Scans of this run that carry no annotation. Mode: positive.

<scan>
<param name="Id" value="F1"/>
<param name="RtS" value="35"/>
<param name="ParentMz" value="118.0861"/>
<x>91.0529 104.0368 118.0859</x>
<int>0.150 0.112 1.000</int>
</scan>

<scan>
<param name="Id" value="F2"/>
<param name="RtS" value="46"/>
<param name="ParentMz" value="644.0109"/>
<x>238.9366 262.0643 321.8303 335.0278 338.9044 428.9153 433.1772 506.0514 528.9229 644.0114</x>
<int>0.087 0.174 0.104 0.100 0.129 0.129 0.087 0.087 0.112 1.000</int>
</scan>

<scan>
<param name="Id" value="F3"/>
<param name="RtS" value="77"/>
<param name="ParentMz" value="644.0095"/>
<x>149.0136 192.9043 266.9043 290.1155 317.0148 319.8986 344.8956 353.9030 455.9817 644.0115</x>
<int>0.140 0.109 0.109 0.118 0.122 0.109 0.109 0.114 0.131 1.000</int>
</scan>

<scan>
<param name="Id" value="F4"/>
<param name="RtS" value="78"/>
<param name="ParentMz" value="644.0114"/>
<x>142.0920 197.1286 245.0731 284.8595 370.9569 379.0482 427.1878 433.0587 442.9934 644.0146</x>
<int>0.094 0.103 0.094 0.094 0.150 0.090 0.111 0.085 0.128 1.000</int>
</scan>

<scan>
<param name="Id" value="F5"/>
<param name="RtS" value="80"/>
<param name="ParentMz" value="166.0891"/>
<x>84.9590 103.0524 120.0776 123.0768 123.0912 124.0806 125.9890 140.0486 141.0299 145.0004</x>
<int>1.000 0.106 0.175 0.137 0.106 0.205 0.127 0.092 0.106 0.092</int>
</scan>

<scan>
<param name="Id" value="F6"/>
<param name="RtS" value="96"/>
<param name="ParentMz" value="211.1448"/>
<x>98.0627 98.9714 99.0663 105.0374 125.9845 146.0017 154.0752 155.0787 183.1480 211.1468</x>
<int>0.196 0.060 0.044 0.049 0.092 0.055 0.124 0.070 0.211 1.000</int>
</scan>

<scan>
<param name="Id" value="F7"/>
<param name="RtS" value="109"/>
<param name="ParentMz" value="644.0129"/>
<x>214.9571 221.9269 281.8967 321.1474 435.4034 452.8627 459.3066 505.0181 560.7561 644.0092</x>
<int>0.078 0.061 0.100 0.064 0.070 0.067 0.081 0.072 0.064 1.000</int>
</scan>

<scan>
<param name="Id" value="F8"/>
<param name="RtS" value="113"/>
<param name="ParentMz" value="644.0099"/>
<x>115.0276 191.0177 239.0060 280.2072 307.8721 384.0092 463.1043 487.3865 531.2519 644.0106</x>
<int>0.111 0.119 0.104 0.096 0.111 0.096 0.096 0.130 0.141 1.000</int>
</scan>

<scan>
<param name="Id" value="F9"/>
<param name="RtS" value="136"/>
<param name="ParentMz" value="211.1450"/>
<x>86.0697 98.0589 114.0938 127.0869 138.1237 139.1311 154.0620 193.0764 207.9086 211.1462</x>
<int>0.045 0.103 0.064 0.059 0.059 0.058 0.070 0.048 0.053 1.000</int>
</scan>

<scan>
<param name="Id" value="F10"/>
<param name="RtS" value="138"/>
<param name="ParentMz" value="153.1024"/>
<x>78.0040 96.0127 122.0760 123.0805 123.1064 131.9744 135.0955 142.0353 151.0407 153.1039</x>
<int>0.123 0.114 0.119 0.128 0.265 0.142 0.443 0.119 0.142 1.000</int>
</scan>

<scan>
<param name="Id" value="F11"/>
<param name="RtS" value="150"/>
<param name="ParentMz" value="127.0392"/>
<x>81.0258 84.0126 84.9594 108.0426 109.0318 127.0413</x>
<int>0.117 0.131 0.180 0.131 0.117 1.000</int>
</scan>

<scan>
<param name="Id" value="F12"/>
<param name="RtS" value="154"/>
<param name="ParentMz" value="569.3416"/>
<x>86.0961 129.1051 198.1239 213.0862 226.1202 230.1143 231.1165 339.2038 404.7590 468.2426</x>
<int>0.086 0.098 0.086 0.130 0.289 1.000 0.093 0.104 0.054 0.068</int>
</scan>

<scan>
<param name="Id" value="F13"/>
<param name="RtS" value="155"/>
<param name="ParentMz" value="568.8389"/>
<x>86.0963 129.1022 133.0609 213.0855 226.1198 230.1141 231.1166 245.1242 339.2056 468.2487</x>
<int>0.058 0.075 0.039 0.048 0.100 1.000 0.077 0.030 0.040 0.044</int>
</scan>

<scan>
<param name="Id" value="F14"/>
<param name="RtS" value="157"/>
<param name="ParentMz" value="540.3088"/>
<x>86.0979 200.1388 201.1400 215.1384 216.1442 228.1338 308.1926 316.1900 417.7441 418.2433</x>
<int>0.187 0.494 0.094 1.000 0.108 0.171 0.165 0.160 0.130 0.107</int>
</scan>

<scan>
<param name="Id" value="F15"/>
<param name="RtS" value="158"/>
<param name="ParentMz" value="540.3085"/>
<x>84.0438 86.0950 155.1168 183.1148 183.1502 200.1395 215.1404 228.1360 316.1889 417.7461</x>
<int>0.077 0.119 0.074 0.120 0.076 0.630 1.000 0.173 0.158 0.106</int>
</scan>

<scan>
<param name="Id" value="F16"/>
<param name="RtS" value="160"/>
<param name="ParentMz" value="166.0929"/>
<x>84.9586 91.0479 99.0492 120.0781 121.0865 124.0887 125.0762 125.9833 133.0727 149.1087</x>
<int>0.337 0.062 0.072 1.000 0.083 0.214 0.156 0.083 0.076 0.094</int>
</scan>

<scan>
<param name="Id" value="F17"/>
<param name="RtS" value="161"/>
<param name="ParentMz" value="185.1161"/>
<x>99.9477 104.0440 121.0955 123.0795 157.1263 161.0735 163.1156 170.0634 180.0152 185.1147</x>
<int>0.099 0.119 0.182 0.099 0.123 0.107 0.344 0.170 0.123 1.000</int>
</scan>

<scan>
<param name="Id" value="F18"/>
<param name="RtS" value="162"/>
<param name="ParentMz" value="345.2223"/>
<x>86.0952 110.0725 116.0725 136.0748 178.1332 179.1410 223.1574 229.1553 251.1495 324.2387</x>
<int>0.464 0.732 0.233 0.193 0.287 0.143 0.324 0.624 1.000 0.104</int>
</scan>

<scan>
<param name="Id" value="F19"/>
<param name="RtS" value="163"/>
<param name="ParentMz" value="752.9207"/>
<x>199.1100 215.1357 216.1444 217.1348 226.1274 227.1033 230.1104 344.1783 588.3035 653.3601</x>
<int>0.392 1.000 0.300 0.431 0.346 0.304 0.319 0.531 0.581 0.615</int>
</scan>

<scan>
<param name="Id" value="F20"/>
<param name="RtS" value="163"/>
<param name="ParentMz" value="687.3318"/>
<x>86.0954 167.0850 185.0938 212.1039 217.0865 229.1543 230.1581 288.1183 440.2505 534.2161</x>
<int>0.116 0.101 0.105 0.207 0.157 1.000 0.195 0.099 0.252 0.119</int>
</scan>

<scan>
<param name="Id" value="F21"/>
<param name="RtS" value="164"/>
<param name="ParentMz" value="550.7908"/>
<x>136.0782 155.0846 183.1487 217.1342 230.1140 235.1456 245.1281 263.1387 337.2237 365.2206</x>
<int>0.317 0.118 0.117 0.095 1.000 0.166 0.115 0.158 0.162 0.133</int>
</scan>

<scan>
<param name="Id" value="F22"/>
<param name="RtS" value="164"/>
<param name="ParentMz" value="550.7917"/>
<x>136.0729 155.0826 213.0882 217.1353 230.1144 231.1150 235.1424 240.1718 245.1284 365.2197</x>
<int>0.224 0.153 0.079 0.131 1.000 0.129 0.138 0.089 0.127 0.157</int>
</scan>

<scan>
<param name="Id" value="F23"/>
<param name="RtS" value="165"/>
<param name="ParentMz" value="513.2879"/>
<x>120.0812 171.1495 199.1454 217.1361 245.1143 246.1168 318.1872 342.1792 455.2664 486.2740</x>
<int>0.096 0.336 0.134 0.089 1.000 0.131 0.054 0.114 0.118 0.062</int>
</scan>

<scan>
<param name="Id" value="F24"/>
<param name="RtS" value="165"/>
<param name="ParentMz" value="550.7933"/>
<x>136.0757 155.0865 183.1521 213.0843 230.1128 231.1183 235.1465 337.2162 365.2173 464.2904</x>
<int>0.351 0.139 0.093 0.149 1.000 0.107 0.151 0.116 0.157 0.098</int>
</scan>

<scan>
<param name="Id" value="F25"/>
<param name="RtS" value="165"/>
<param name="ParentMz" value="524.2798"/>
<x>171.1475 229.1560 245.1308 298.1475 376.6932 425.2112 425.7141 426.1562 426.2084 451.4975</x>
<int>0.222 0.098 0.122 0.086 0.126 1.000 0.604 0.100 0.091 0.086</int>
</scan>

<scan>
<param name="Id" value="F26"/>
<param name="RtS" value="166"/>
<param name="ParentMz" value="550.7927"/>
<x>136.0750 155.0832 213.0873 217.1299 230.1135 231.1128 236.1542 245.1278 263.1381 365.2230</x>
<int>0.441 0.175 0.162 0.254 1.000 0.152 0.187 0.194 0.147 0.212</int>
</scan>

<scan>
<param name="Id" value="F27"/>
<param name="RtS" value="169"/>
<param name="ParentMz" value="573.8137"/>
<x>120.0818 166.0892 171.1514 199.1456 342.1792 474.7469 475.2513 475.3043 475.7406 567.6102</x>
<int>0.057 0.057 0.276 0.199 0.063 1.000 0.602 0.073 0.262 0.055</int>
</scan>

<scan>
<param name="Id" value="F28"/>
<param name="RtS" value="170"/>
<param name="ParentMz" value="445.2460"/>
<x>127.0849 136.0760 155.0775 217.1321 229.1561 235.1465 236.1488 263.1442 383.2280 399.2038</x>
<int>0.167 1.000 0.198 0.201 0.556 0.495 0.243 0.212 0.571 0.582</int>
</scan>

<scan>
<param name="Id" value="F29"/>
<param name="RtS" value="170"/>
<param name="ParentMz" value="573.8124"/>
<x>116.0697 171.1464 172.1479 199.1444 344.1899 425.1995 474.7434 475.2480 475.7466 475.7739</x>
<int>0.077 0.098 0.076 0.104 0.092 0.087 1.000 0.259 0.077 0.069</int>
</scan>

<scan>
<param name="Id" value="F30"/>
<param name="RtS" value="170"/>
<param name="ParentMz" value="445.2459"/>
<x>120.0832 136.0748 137.0808 217.1373 229.1545 235.1465 263.1349 383.2365 399.2074 430.8928</x>
<int>0.157 1.000 0.155 0.219 0.688 0.431 0.155 0.577 0.230 0.146</int>
</scan>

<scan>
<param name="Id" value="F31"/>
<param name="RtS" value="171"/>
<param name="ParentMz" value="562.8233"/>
<x>86.0964 118.0845 120.0822 171.1460 199.1050 199.1420 227.1069 344.1873 405.2115 455.2678</x>
<int>0.434 0.738 0.517 0.848 0.537 0.705 1.000 0.963 0.434 0.397</int>
</scan>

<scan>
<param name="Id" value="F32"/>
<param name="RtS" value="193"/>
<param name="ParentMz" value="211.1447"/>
<x>86.0944 97.9906 114.0911 115.0483 131.0028 143.9974 169.1049 178.0345 189.9612 211.1470</x>
<int>0.115 0.062 0.124 0.049 0.049 0.089 0.051 0.051 0.098 1.000</int>
</scan>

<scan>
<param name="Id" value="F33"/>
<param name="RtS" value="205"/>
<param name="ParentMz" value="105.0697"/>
<x>79.0559 105.0705</x>
<int>0.127 1.000</int>
</scan>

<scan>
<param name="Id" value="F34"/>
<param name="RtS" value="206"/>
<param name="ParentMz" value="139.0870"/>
<x>108.0669 109.0758 111.0577 111.0915 121.0319 121.0742 134.8917 139.0840</x>
<int>0.070 0.107 0.132 0.074 0.083 0.194 0.070 1.000</int>
</scan>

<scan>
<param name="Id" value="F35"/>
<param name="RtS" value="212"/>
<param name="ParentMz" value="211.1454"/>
<x>86.0964 98.0613 114.0908 154.0736 156.1584 162.8838 168.0752 184.1512 205.0168 211.1459</x>
<int>0.148 0.079 0.116 0.100 0.069 0.087 0.073 0.063 0.061 1.000</int>
</scan>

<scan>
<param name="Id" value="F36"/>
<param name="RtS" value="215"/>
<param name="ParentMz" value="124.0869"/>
<x>83.0627 84.9606 109.0243 110.0313 116.0013 124.0888</x>
<int>0.059 0.076 0.065 0.079 0.056 1.000</int>
</scan>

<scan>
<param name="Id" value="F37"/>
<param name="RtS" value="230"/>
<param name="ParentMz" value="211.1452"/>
<x>86.0977 87.0962 125.9870 138.1337 154.0801 155.1539 169.0851 183.1521 192.0702 211.1466</x>
<int>0.582 0.066 0.054 0.117 0.066 0.073 0.110 0.082 0.059 1.000</int>
</scan>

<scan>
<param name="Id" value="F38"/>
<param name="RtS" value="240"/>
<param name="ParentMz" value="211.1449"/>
<x>98.0592 125.9799 131.9277 138.1331 142.0058 152.0569 154.0789 155.0721 183.1567 211.1461</x>
<int>0.333 0.115 0.131 0.226 0.071 0.107 0.163 0.087 0.254 1.000</int>
</scan>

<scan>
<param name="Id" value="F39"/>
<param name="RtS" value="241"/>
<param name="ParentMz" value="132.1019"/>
<x>86.0966 93.0494 113.9621 132.0996</x>
<int>1.000 0.094 0.051 0.551</int>
</scan>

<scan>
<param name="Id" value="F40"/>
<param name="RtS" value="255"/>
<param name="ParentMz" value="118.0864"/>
<x>117.0602 118.0864</x>
<int>0.054 1.000</int>
</scan>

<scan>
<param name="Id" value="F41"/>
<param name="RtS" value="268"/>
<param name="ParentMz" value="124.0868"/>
<x>106.0782 124.0857</x>
<int>0.051 1.000</int>
</scan>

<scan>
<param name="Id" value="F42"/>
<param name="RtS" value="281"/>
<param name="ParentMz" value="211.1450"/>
<x>82.9462 86.0945 98.0607 154.0757 155.0721 168.0679 175.0743 183.1479 187.0905 211.1461</x>
<int>0.028 0.210 0.050 0.034 0.045 0.039 0.054 0.095 0.037 1.000</int>
</scan>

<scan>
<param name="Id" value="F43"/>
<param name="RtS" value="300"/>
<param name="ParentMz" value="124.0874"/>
<x>80.0522 84.9646 97.0756 106.0736 116.9686 124.0846</x>
<int>0.065 0.086 0.062 0.125 0.047 1.000</int>
</scan>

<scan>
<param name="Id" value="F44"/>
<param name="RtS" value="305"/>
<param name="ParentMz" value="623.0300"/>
<x>243.9407 245.9355 246.9201 247.9329 267.9449 331.9567 393.9671 540.0056 558.0135 623.0334</x>
<int>0.372 0.810 0.456 0.424 0.339 0.361 0.343 0.494 0.364 1.000</int>
</scan>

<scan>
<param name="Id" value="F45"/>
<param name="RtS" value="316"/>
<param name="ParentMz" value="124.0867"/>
<x>97.0788 124.0874</x>
<int>0.050 1.000</int>
</scan>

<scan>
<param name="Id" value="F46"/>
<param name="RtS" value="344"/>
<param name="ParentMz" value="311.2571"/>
<x>129.0720 131.0029 167.0099 177.0696 215.1113 218.9357 227.0091 235.0094 289.0381 311.2570</x>
<int>0.075 0.072 0.111 0.072 0.117 0.084 0.084 0.111 0.072 1.000</int>
</scan>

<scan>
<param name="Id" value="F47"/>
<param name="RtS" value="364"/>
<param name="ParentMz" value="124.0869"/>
<x>83.0576 124.0862</x>
<int>0.038 1.000</int>
</scan>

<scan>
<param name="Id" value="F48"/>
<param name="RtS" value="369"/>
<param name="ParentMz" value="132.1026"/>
<x>74.9361 86.0964 115.9603 132.1055</x>
<int>0.103 1.000 0.056 0.571</int>
</scan>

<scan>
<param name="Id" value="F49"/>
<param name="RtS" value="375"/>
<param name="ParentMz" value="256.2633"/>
<x>84.0449 109.0692 140.0742 159.1106 162.0115 167.0532 187.1317 233.9799 234.8744 256.2664</x>
<int>0.076 0.063 0.068 0.061 0.086 0.066 0.058 0.094 0.058 1.000</int>
</scan>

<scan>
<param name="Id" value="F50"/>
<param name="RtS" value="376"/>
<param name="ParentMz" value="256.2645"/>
<x>80.9480 102.0815 109.1029 110.0703 133.9619 215.0602 226.0781 229.1130 231.9962 256.2670</x>
<int>0.079 0.048 0.067 0.065 0.053 0.048 0.093 0.055 0.055 1.000</int>
</scan>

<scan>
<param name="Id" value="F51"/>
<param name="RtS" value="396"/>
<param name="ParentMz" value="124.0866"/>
<x>107.0471 124.0867</x>
<int>0.022 1.000</int>
</scan>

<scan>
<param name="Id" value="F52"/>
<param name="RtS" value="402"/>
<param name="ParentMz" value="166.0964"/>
<x>107.9662 108.0511 112.0662 120.0804 124.0652 124.0874 125.0766 137.0962 143.9247 166.0963</x>
<int>0.094 0.109 0.091 0.463 0.126 1.000 0.205 0.082 0.079 0.886</int>
</scan>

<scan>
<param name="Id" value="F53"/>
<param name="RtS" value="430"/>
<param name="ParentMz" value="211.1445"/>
<x>86.0942 126.1302 153.1570 168.0728 175.1208 183.1433 193.0757 195.1226 211.1407</x>
<int>0.168 0.106 0.059 0.143 0.088 0.190 0.125 0.084 1.000</int>
</scan>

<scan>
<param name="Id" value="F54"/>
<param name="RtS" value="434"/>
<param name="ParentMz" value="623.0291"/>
<x>243.9397 245.9382 247.9337 331.9553 351.9600 413.9782 475.9889 477.9877 540.0056 623.0300</x>
<int>0.317 0.401 0.350 0.302 0.241 0.218 0.273 0.274 0.751 1.000</int>
</scan>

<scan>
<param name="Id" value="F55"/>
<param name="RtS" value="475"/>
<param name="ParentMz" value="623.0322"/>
<x>245.9345 246.9205 247.9354 267.9395 287.9485 373.9663 393.9742 413.9763 540.0012 623.0345</x>
<int>0.674 0.531 0.362 0.409 0.445 0.486 0.428 0.376 0.876 1.000</int>
</scan>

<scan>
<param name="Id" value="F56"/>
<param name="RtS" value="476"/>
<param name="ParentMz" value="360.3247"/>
<x>86.0984 167.9892 184.8859 198.8589 203.0588 220.9653 242.8493 294.0805 314.7611 360.3272</x>
<int>0.080 0.077 0.059 0.053 0.035 0.069 0.045 0.093 0.048 1.000</int>
</scan>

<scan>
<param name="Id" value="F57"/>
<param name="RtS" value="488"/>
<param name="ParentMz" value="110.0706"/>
<x>106.0235 110.0715</x>
<int>0.170 1.000</int>
</scan>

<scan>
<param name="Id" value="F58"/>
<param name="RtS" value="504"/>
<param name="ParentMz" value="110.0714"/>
<x>89.0030 96.0100 97.0092 107.0065 110.0698</x>
<int>0.094 0.201 0.081 0.094 1.000</int>
</scan>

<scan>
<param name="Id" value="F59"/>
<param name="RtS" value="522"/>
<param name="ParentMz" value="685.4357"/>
<x>82.9471 184.9049 190.9050 195.0371 196.8584 284.8333 345.9842 440.2174 616.9908 685.4401</x>
<int>0.040 0.046 0.083 0.038 0.038 0.038 0.036 0.037 0.037 1.000</int>
</scan>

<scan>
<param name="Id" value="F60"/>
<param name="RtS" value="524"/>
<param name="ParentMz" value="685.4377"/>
<x>87.9774 89.0555 195.1148 242.8485 243.1553 461.7006 496.2624 579.3673 631.5612 685.4383</x>
<int>0.039 0.036 0.031 0.031 0.039 0.042 0.042 0.038 0.033 1.000</int>
</scan>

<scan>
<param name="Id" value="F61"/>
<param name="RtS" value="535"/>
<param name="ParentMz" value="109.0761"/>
<x>93.0443 109.0758</x>
<int>0.060 1.000</int>
</scan>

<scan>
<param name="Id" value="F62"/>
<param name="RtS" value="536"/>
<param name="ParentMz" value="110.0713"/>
<x>83.0575 110.0710</x>
<int>0.040 1.000</int>
</scan>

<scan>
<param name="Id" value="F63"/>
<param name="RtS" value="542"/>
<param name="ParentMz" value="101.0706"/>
<x>82.9359 84.0485 91.0102 101.0718</x>
<int>0.045 0.127 0.109 1.000</int>
</scan>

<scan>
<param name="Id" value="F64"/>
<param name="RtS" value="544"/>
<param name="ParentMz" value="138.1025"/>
<x>80.9473 121.0767 122.0885 123.0718 138.1060</x>
<int>0.359 0.218 0.197 0.099 1.000</int>
</scan>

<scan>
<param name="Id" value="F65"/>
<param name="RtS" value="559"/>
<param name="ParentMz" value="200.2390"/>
<x>82.9431 135.0847 140.1074 177.9927 200.2392</x>
<int>0.141 0.078 0.063 0.098 1.000</int>
</scan>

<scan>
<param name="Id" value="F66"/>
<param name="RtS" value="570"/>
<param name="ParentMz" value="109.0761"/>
<x>96.4645 109.0764</x>
<int>0.047 1.000</int>
</scan>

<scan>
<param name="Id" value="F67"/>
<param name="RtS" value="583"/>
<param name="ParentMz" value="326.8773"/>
<x>90.9531 90.9775 105.0611 158.9645 176.9092 184.8911 203.0539 207.1360 223.0865 325.1465</x>
<int>0.114 1.000 0.136 0.195 0.146 0.118 0.155 0.173 0.123 0.155</int>
</scan>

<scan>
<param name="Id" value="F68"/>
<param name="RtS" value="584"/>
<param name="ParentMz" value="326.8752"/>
<x>80.9452 90.9754 125.0760 148.9660 151.1099 158.9646 185.0931 203.0516 249.1424 325.2815</x>
<int>0.192 1.000 0.128 0.137 0.123 0.343 0.164 0.187 0.119 0.201</int>
</scan>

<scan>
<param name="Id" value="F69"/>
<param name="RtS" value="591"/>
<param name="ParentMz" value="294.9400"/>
<x>90.9770 107.0572 146.0955 158.9650 186.0170 191.0689 198.1895 226.9503 240.1543 254.9687</x>
<int>1.000 0.132 0.106 0.771 0.123 0.145 0.106 0.256 0.106 0.110</int>
</scan>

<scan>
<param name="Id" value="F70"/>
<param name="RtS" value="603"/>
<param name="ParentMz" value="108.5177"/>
<x>86.0075 87.0053 96.0070 97.0126 98.0052 99.9473 105.0136 106.0144</x>
<int>0.225 1.000 0.300 0.460 0.198 0.128 0.128 0.385</int>
</scan>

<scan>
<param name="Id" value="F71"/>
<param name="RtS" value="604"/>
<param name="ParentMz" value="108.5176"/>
<x>77.9990 87.0041 88.0057 95.0124 96.0093 97.0100 98.0129 99.0116 99.9481 105.0138</x>
<int>0.047 1.000 0.051 0.044 0.805 0.053 0.080 0.047 0.049 0.109</int>
</scan>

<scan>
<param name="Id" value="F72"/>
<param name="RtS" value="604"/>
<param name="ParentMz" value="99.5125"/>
<x>78.0000 79.0014 87.0042 88.0043 89.0026 90.9487 92.9465 96.0085 97.0087 98.0073</x>
<int>0.081 0.112 0.611 0.249 0.135 0.073 0.058 0.370 1.000 0.168</int>
</scan>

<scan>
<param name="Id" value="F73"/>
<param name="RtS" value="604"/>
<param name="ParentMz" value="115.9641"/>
<x>74.9381 76.9331 90.9472 91.9466 92.9481 96.9467 99.0084 101.0734 110.9528 115.9639</x>
<int>0.429 0.128 0.058 0.068 0.375 0.047 0.038 0.035 0.052 1.000</int>
</scan>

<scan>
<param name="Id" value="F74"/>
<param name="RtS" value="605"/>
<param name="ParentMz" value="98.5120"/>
<x>77.9974 86.0069 87.0045 88.0038 89.0033 90.9488 95.0124 96.0093 97.0096</x>
<int>0.050 0.066 0.986 0.064 0.021 0.045 0.090 1.000 0.326</int>
</scan>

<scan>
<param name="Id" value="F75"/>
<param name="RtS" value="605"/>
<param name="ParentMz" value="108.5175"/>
<x>77.9972 82.9963 86.0049 87.0041 88.0006 95.0112 96.0091 99.9484 105.0144</x>
<int>0.074 0.031 0.077 1.000 0.023 0.069 0.811 0.024 0.054</int>
</scan>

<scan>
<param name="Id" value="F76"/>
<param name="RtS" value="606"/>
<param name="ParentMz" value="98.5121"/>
<x>77.9987 86.0061 87.0042 87.1068 88.0039 90.9454 96.0094 97.0097</x>
<int>0.111 0.072 1.000 0.021 0.031 0.031 0.803 0.115</int>
</scan>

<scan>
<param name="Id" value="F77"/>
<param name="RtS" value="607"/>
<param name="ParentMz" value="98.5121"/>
<x>77.9984 86.0050 87.0044 88.0048 90.9504 95.0104 96.0092 97.0105</x>
<int>0.062 0.036 0.964 0.071 0.029 0.042 1.000 0.090</int>
</scan>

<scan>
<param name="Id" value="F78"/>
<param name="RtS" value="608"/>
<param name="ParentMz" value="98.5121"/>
<x>77.9991 86.0037 87.0041 88.0053 90.9477 95.0120 96.0094 97.0100</x>
<int>0.078 0.031 1.000 0.060 0.048 0.029 0.893 0.110</int>
</scan>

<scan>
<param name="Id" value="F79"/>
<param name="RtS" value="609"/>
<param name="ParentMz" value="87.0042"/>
<x>77.0362 77.2576 82.5044 84.5022 87.0039</x>
<int>0.134 0.186 0.237 0.299 1.000</int>
</scan>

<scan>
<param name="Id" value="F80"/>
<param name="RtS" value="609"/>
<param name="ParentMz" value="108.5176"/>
<x>78.0000 86.0075 87.0042 95.0119 96.0089 99.9481 105.0136</x>
<int>0.042 0.053 1.000 0.044 0.733 0.021 0.110</int>
</scan>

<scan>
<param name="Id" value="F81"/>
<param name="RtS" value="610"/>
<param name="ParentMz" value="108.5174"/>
<x>77.9982 86.0068 87.0040 95.0109 96.0090 98.0142 99.0133 99.9485 105.0147</x>
<int>0.055 0.070 1.000 0.079 0.647 0.025 0.063 0.038 0.082</int>
</scan>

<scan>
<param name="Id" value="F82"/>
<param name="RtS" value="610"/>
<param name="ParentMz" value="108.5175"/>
<x>77.9987 86.0061 87.0038 95.0136 96.0092 99.0156 99.9468 105.0149</x>
<int>0.068 0.092 1.000 0.027 0.871 0.022 0.048 0.027</int>
</scan>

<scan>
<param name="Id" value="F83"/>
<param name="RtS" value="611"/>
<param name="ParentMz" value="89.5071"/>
<x>77.9991 86.0055 87.0041</x>
<int>0.051 0.020 1.000</int>
</scan>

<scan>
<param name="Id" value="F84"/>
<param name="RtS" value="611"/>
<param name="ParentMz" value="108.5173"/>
<x>77.9984 86.0063 87.0041 95.0118 96.0090 99.0126 99.9479 105.0147</x>
<int>0.089 0.091 1.000 0.079 0.711 0.021 0.041 0.034</int>
</scan>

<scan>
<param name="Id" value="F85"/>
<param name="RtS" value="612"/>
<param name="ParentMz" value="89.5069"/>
<x>77.9977 86.0051 87.0038 88.0026</x>
<int>0.138 0.049 1.000 0.024</int>
</scan>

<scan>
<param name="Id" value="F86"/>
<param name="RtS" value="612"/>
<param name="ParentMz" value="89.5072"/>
<x>77.9982 86.0069 87.0043</x>
<int>0.051 0.032 1.000</int>
</scan>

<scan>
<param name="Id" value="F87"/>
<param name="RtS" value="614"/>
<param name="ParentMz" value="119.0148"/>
<x>76.9334 89.9631 96.0088 97.0153 98.9507 105.0153 112.9785 113.9639 114.9608 114.9825</x>
<int>0.276 0.171 1.000 0.179 0.136 0.292 0.237 0.389 0.167 0.136</int>
</scan>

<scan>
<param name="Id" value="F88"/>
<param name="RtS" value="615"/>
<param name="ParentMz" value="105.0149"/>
<x>79.0539 86.9371 89.9654 103.0536</x>
<int>1.000 0.393 0.500 0.946</int>
</scan>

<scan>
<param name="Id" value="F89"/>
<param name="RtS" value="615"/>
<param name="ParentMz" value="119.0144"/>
<x>89.9641 94.9439 96.0107 104.9421 105.0123 106.0345 107.0221 113.9634 114.9651 119.0151</x>
<int>0.390 0.242 0.963 0.174 0.232 0.400 0.242 1.000 0.405 0.174</int>
</scan>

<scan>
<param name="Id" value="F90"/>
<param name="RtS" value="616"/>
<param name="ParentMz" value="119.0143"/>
<x>76.9302 89.9634 90.9473 96.0093 97.0285 105.0143 105.0709 111.0419 112.9758 113.9643</x>
<int>0.201 0.292 0.167 0.857 0.244 0.153 0.172 0.153 0.196 1.000</int>
</scan>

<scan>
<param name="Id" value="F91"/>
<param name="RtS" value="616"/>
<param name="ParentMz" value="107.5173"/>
<x>76.9996 86.0075 87.0037 88.9254 95.0100 95.0325 96.0074 97.0274 98.0133 99.9492</x>
<int>0.094 0.864 1.000 0.171 0.633 0.080 0.318 0.077 0.094 0.077</int>
</scan>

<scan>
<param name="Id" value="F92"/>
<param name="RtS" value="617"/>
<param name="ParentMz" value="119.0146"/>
<x>76.9331 88.0250 94.9412 96.0101 105.0150 106.0328 108.0211 112.9783 113.9626 117.0066</x>
<int>0.256 0.161 0.166 0.953 0.422 0.147 0.521 0.137 1.000 0.190</int>
</scan>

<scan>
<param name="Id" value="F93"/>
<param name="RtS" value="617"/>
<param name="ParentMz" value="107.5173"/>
<x>86.0062 87.0037 88.0221 88.9352 95.0107 95.0397 96.0084 98.0132 101.0840 104.0173</x>
<int>1.000 0.277 0.106 0.255 0.621 0.161 0.697 0.102 0.124 0.318</int>
</scan>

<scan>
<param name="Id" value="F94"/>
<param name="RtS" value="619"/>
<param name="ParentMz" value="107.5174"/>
<x>86.0059 87.0051 88.9335 90.9469 93.9518 95.0117 96.0049 97.0889 104.0079 105.0086</x>
<int>0.894 0.281 0.166 0.120 0.129 1.000 0.272 0.115 0.152 0.171</int>
</scan>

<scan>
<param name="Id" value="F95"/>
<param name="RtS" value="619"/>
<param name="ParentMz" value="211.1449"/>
<x>86.0970 141.9744 162.0173 174.0103 182.0000 183.1501 187.9289 204.9845 205.8832 211.1422</x>
<int>0.128 0.069 0.081 0.059 0.059 0.118 0.071 0.088 0.061 1.000</int>
</scan>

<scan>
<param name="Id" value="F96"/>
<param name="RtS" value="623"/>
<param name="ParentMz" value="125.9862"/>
<x>76.0139 84.9598 102.9490 102.9693 108.0419 108.9594 109.0771 115.9453 118.9432 120.9660</x>
<int>0.107 1.000 0.199 0.192 0.082 0.066 0.104 0.069 0.079 0.082</int>
</scan>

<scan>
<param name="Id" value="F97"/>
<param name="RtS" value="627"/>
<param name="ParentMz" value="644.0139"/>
<x>345.7812 370.4160 412.8746 419.8841 428.2875 442.9011 492.5965 498.6526 601.2450 644.0133</x>
<int>0.107 0.114 0.120 0.097 0.090 0.144 0.127 0.117 0.107 1.000</int>
</scan>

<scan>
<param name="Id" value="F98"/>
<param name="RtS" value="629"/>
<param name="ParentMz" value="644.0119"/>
<x>136.0679 197.1345 258.8926 317.8620 330.8157 386.7414 454.7635 539.9847 542.4186 644.0119</x>
<int>0.076 0.095 0.081 0.070 0.125 0.092 0.070 0.100 0.089 1.000</int>
</scan>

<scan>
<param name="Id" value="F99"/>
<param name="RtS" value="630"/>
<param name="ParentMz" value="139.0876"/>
<x>84.9361 84.9610 99.9461 109.0608 111.9685 116.0134 120.9377 121.0752 125.9609 139.0886</x>
<int>0.075 0.095 0.071 0.104 0.075 0.133 0.079 0.311 0.112 1.000</int>
</scan>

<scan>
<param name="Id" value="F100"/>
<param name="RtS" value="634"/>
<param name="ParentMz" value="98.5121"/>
<x>87.0039 90.9452 95.0112 96.0098 97.0053</x>
<int>1.000 0.079 0.073 0.946 0.073</int>
</scan>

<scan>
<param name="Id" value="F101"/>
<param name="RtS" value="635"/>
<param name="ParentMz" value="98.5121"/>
<x>76.9985 87.0046 88.9539 90.9487 91.0106 95.0123 96.0112</x>
<int>0.190 1.000 0.171 0.158 0.190 0.291 0.614</int>
</scan>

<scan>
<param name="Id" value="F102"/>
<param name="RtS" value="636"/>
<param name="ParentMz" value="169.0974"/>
<x>84.0442 84.9610 87.0540 98.0603 107.0563 121.0781 129.9978 140.1220 148.9693 169.0957</x>
<int>0.095 0.109 0.150 0.132 0.100 0.095 0.105 0.173 0.123 1.000</int>
</scan>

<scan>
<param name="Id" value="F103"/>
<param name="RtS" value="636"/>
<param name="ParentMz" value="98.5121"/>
<x>77.9992 87.0058 87.0879 95.0148 96.0089</x>
<int>0.142 1.000 0.061 0.054 0.899</int>
</scan>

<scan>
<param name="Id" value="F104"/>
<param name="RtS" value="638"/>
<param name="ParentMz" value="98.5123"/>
<x>86.0073 87.0045 87.0990 90.9462 95.0103 96.0093 97.0094</x>
<int>0.085 0.913 0.027 0.027 0.035 1.000 0.046</int>
</scan>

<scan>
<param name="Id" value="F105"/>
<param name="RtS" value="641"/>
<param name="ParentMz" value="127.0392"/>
<x>80.0509 84.9611 88.0210 100.0750 102.9702 109.0211 109.0341 110.0590 118.9400 127.0375</x>
<int>0.082 0.785 0.068 0.143 0.126 0.072 0.085 0.085 0.096 1.000</int>
</scan>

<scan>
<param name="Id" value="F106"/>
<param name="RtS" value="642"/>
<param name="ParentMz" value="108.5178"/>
<x>77.9988 87.0035 96.0083 99.0139 99.9369 104.9905</x>
<int>0.076 1.000 0.682 0.055 0.064 0.046</int>
</scan>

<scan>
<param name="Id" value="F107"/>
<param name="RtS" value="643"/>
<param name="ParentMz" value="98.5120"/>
<x>81.9301 87.0039 90.9453 96.0096</x>
<int>0.061 1.000 0.078 0.393</int>
</scan>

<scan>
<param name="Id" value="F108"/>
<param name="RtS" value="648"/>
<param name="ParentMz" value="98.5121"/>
<x>77.9886 87.0049 90.9482 96.0095</x>
<int>0.108 1.000 0.121 0.704</int>
</scan>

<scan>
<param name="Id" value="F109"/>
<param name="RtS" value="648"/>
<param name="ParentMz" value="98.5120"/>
<x>86.0062 87.0041 90.9440 96.0082</x>
<int>0.152 1.000 0.045 0.622</int>
</scan>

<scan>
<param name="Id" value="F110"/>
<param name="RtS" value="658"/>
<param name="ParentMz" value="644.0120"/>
<x>74.9360 162.9192 190.9410 191.8817 318.9030 368.8546 380.9128 423.2943 438.9482 644.0121</x>
<int>0.096 0.081 0.077 0.085 0.093 0.108 0.077 0.124 0.127 1.000</int>
</scan>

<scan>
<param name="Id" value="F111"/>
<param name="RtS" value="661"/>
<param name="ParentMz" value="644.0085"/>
<x>173.0813 177.9713 258.9827 284.8996 322.8384 347.9239 363.0906 474.9346 495.7800 644.0118</x>
<int>0.159 0.102 0.115 0.115 0.106 0.133 0.106 0.102 0.102 1.000</int>
</scan>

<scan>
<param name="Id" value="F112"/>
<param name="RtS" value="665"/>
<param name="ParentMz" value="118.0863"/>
<x>94.9406 106.9424 118.0846</x>
<int>0.109 0.071 1.000</int>
</scan>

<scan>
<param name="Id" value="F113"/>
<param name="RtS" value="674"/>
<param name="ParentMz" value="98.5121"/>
<x>77.9954 87.0055 96.0104</x>
<int>0.139 1.000 0.582</int>
</scan>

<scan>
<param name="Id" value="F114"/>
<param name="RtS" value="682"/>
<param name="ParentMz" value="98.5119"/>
<x>77.9992 87.0048 88.0224 90.9454 95.0105 96.0100 97.0093</x>
<int>0.152 0.400 0.096 0.088 0.112 1.000 0.084</int>
</scan>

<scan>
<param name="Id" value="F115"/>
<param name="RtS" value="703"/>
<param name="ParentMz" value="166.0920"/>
<x>80.9510 83.0578 107.0525 109.0822 120.0606 120.0811 124.0573 124.0871 125.0831 131.0524</x>
<int>0.056 0.045 0.054 0.061 0.084 1.000 0.069 0.514 0.101 0.050</int>
</scan>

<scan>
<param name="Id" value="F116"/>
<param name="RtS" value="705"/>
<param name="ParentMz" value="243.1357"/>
<x>131.0532 159.9702 179.1303 199.1008 243.1374</x>
<int>0.198 0.257 0.307 0.149 1.000</int>
</scan>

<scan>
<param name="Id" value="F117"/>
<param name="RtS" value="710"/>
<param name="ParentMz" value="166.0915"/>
<x>80.0446 120.0825 124.0640 124.0890 125.0787 131.0460 137.0942 139.1189 140.0541 148.0835</x>
<int>0.040 1.000 0.052 0.526 0.057 0.052 0.042 0.084 0.058 0.042</int>
</scan>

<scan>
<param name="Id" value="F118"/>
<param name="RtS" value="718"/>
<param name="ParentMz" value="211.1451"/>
<x>86.0961 98.0582 127.1285 150.0671 153.0605 154.0714 168.0784 183.1446 211.1465</x>
<int>0.193 0.067 0.093 0.086 0.082 0.082 0.175 0.078 1.000</int>
</scan>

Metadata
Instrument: maXis 4G
Study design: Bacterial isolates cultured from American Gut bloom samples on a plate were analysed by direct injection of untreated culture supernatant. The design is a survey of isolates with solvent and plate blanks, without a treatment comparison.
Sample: method: direct injection, maXis 4G; run type: blank
Title: AMG Bloom Attack untreated supernatant
Keywords: bloom, bacteria, cultures
MassIVE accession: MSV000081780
